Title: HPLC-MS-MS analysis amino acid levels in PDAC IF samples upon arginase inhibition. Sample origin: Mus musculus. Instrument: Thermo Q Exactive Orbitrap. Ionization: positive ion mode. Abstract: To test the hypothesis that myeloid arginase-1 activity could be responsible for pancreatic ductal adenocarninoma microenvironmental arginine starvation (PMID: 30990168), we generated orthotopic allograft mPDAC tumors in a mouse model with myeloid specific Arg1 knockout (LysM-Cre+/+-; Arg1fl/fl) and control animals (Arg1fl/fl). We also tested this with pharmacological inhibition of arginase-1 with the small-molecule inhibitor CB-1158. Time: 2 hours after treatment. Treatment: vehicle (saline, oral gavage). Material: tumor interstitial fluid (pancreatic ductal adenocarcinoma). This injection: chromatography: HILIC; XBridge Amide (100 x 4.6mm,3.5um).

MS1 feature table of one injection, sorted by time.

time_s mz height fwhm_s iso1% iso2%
615 323.002 5.8e4 17 - -
615 305.949 5.5e4 28 - -
615 224.951 5.1e4 14 - -
617 60.045 8.1e5 277 - -
617 126.102 7.5e5 12 - -
617 142.948 7.4e5 40 - -
617 76.039 1.9e5 97 - -
617 226.904 1.0e5 17 - -
617 112.091 7.6e4 13 - -
617 117.084 5.9e4 161 - -
618 302.973 1.2e5 20 - -
618 296.918 9.0e4 12 - -
618 304.007 8.4e4 22 - -
618 223.008 6.8e4 69 - -
618 332.894 6.7e4 13 - -
618 120.940 6.1e4 19 - -
618 282.896 4.6e4 10 - -
618 288.930 4.1e4 7 - -
618 283.967 3.8e4 36 - -
620 95.060 7.5e5 16 - -
620 168.946 2.8e5 17 - -
620 205.035 2.6e5 26 - -
620 211.273 2.1e5 15 - -
620 226.930 2.1e5 16 - -
620 234.917 2.1e5 13 - -
620 146.925 2.0e5 29 - -
620 249.045 1.6e5 55 - -
620 183.974 1.3e5 30 - -
620 113.084 1.3e5 9 - -
620 217.104 1.1e5 86 - -
620 186.912 1.1e5 26 - -
620 360.958 1.1e5 29 - -
620 153.063 9.8e4 22 - -
620 247.964 7.4e4 12 - -
620 442.961 6.5e4 19 - -
620 292.876 6.1e4 9 - -
620 354.925 6.0e4 9 - -
620 359.880 5.3e4 7 - -
620 312.891 4.9e4 10 - -
620 244.870 4.2e4 22 - -
620 227.100 4.2e4 10 - -
620 222.888 4.2e4 19 - -
620 198.052 4.1e4 53 - -
620 188.909 3.8e4 9 - -
620 136.914 3.4e4 56 - -
620 110.071 3.3e4 103 - -
621 262.981 7.9e5 61 8 -
621 160.901 4.6e5 82 - -
621 122.945 2.5e5 36 - -
621 184.920 1.6e5 22 - -
621 223.946 1.6e5 35 - -
621 241.031 1.5e5 33 - -
621 205.118 1.5e5 10 - -
621 98.919 1.2e5 97 - -
621 218.917 1.1e5 22 - -
621 250.891 1.1e5 16 - -
621 337.898 9.7e4 10 - -
621 202.886 8.5e4 24 - -
621 261.130 7.6e4 80 - -
621 242.878 7.4e4 16 - -
621 270.894 6.2e4 12 - -
621 243.949 5.2e4 28 - -
621 305.156 5.2e4 39 - -
621 286.942 4.5e4 21 - -
621 342.854 4.5e4 6 - -
621 415.211 4.3e4 60 - -
621 318.947 4.1e4 35 - -
621 274.936 4.0e4 13 - -
621 265.931 3.9e4 19 - -
621 300.862 3.1e4 24 - -
621 198.089 3.0e4 51 - -
622 266.865 3.3e4 25 - -
625 146.980 1.0e5 51 - -
625 187.155 4.5e4 22 - -
625 225.997 3.2e4 40 - -
625 128.958 2.9e4 10 - -
627 180.904 2.0e5 58 - -
627 162.899 6.6e4 68 - -
627 260.844 3.1e4 32 - -
628 96.922 4.4e5 95 - -
630 165.088 3.6e5 75 - -
630 156.077 3.5e5 69 8 -
630 248.169 6.0e4 92 - -
630 83.063 4.0e4 44 - -
630 304.161 3.6e4 15 - -
630 144.030 3.5e4 35 - -
630 218.860 3.3e4 68 - -
630 98.060 3.3e4 78 - -
634 180.978 2.3e5 67 - -
634 310.040 7.4e4 27 - -
636 201.964 2.9e5 53 - -
636 276.155 1.1e5 30 - -
637 143.030 6.9e4 53 - -
637 184.062 3.9e4 76 - -
639 259.960 3.5e4 72 - -
641 123.055 7.1e5 96 - -
641 326.013 4.2e4 44 - -
641 200.894 4.0e4 51 - -
641 239.920 3.1e4 53 - -
642 278.955 2.2e5 59 - -
642 158.922 2.0e5 85 - -
642 179.982 1.9e5 57 - -
642 179.994 5.4e4 73 - -
642 262.140 4.9e4 14 - -
642 217.938 4.6e4 64 - -
642 79.043 3.0e4 61 - -
647 351.001 3.9e5 9 - -
647 228.037 2.1e5 40 - -
647 162.112 1.9e5 37 - -
647 366.975 1.5e5 8 - -
647 292.959 1.4e5 6 - -
647 132.077 1.1e5 12 - -
647 288.058 9.7e4 40 - -
647 258.110 5.6e4 9 - -
647 126.022 5.4e4 9 - -
647 176.139 4.5e4 43 - -
647 132.107 3.2e4 35 - -
648 160.133 8.3e4 80 - -
648 264.013 5.7e4 46 - -
648 240.999 3.8e4 59 - -
648 238.937 3.7e4 48 - -
648 146.171 3.4e4 43 - -
650 244.011 1.2e5 53 - -
650 281.020 3.9e4 43 - -
650 158.117 3.9e4 95 - -
650 347.074 3.1e4 46 - -
651 148.060 8.7e4 95 - -
651 348.070 7.0e4 74 - -
651 197.960 3.7e4 76 - -
651 153.102 3.6e4 69 - -
653 181.036 2.9e4 33 - -
656 242.642 1.5e5 17 - -
657 186.077 7.4e4 61 - -
657 484.276 6.2e4 15 - -
657 218.984 3.3e4 67 - -
657 128.107 3.1e4 72 - -
657 325.092 2.9e4 53 - -
659 123.055 6.9e5 23 - -
659 184.066 8.4e4 56 - -
659 243.099 4.2e4 85 - -
662 399.144 1.0e5 27 18 -
662 473.264 7.2e4 33 - -
662 282.041 5.2e4 50 - -
662 141.102 3.9e4 97 - -
662 243.143 3.7e4 14 - -
662 166.097 3.3e4 70 - -
662 364.044 3.1e4 55 - -
662 274.237 3.0e4 63 - -
663 164.074 2.0e5 29 - -
663 286.248 1.7e5 67 - -
663 155.087 8.1e4 70 - -
663 337.145 5.4e4 84 - -
663 199.999 4.7e4 107 - -
663 279.987 4.3e4 63 - -
663 166.051 4.1e4 79 - -
663 139.123 3.3e4 40 - -
663 422.194 3.2e4 47 - -
665 196.878 6.8e4 75 - -
665 304.031 4.6e4 40 - -
665 302.243 4.2e4 53 - -
665 254.911 2.9e4 61 - -
666 88.112 2.8e4 69 - -
671 185.076 5.4e5 68 - -
671 184.065 8.2e4 64 - -
671 262.050 3.7e4 49 - -
671 323.067 3.4e4 61 - -
671 344.227 3.2e4 52 - -
673 127.123 1.1e5 68 - -
677 124.087 3.5e5 82 - -
677 263.204 2.9e4 50 - -
679 123.055 6.7e5 18 - -
679 300.201 4.0e4 73 - -
680 139.123 4.5e4 78 - -
680 146.117 3.6e4 81 - -
680 181.170 3.0e4 58 - -
682 434.891 8.6e4 14 - -
682 172.119 4.0e4 73 - -
682 417.865 3.6e4 12 - -
682 207.124 3.4e4 76 - -
682 159.157 3.2e4 73 - -
683 351.157 3.7e4 66 - -
683 279.005 2.9e4 61 - -
685 195.122 1.0e5 138 - -
686 149.128 1.8e5 17 - -
688 117.113 2.0e5 66 - -
688 225.132 4.0e4 27 - -
689 94.930 2.1e5 89 - -
689 176.875 6.1e4 75 - -
691 153.090 2.6e5 60 - -
691 237.979 2.0e5 78 - -
691 139.086 4.3e4 88 - -
691 73.076 3.9e4 91 - -
691 146.171 2.9e4 12 - -
691 195.968 2.9e4 55 - -
692 294.929 4.8e4 69 - -
692 182.026 3.1e4 76 - -
692 96.928 2.9e4 75 - -
694 140.002 5.0e5 217 - -
694 196.952 9.5e4 75 - -
695 259.060 5.3e4 82 - -
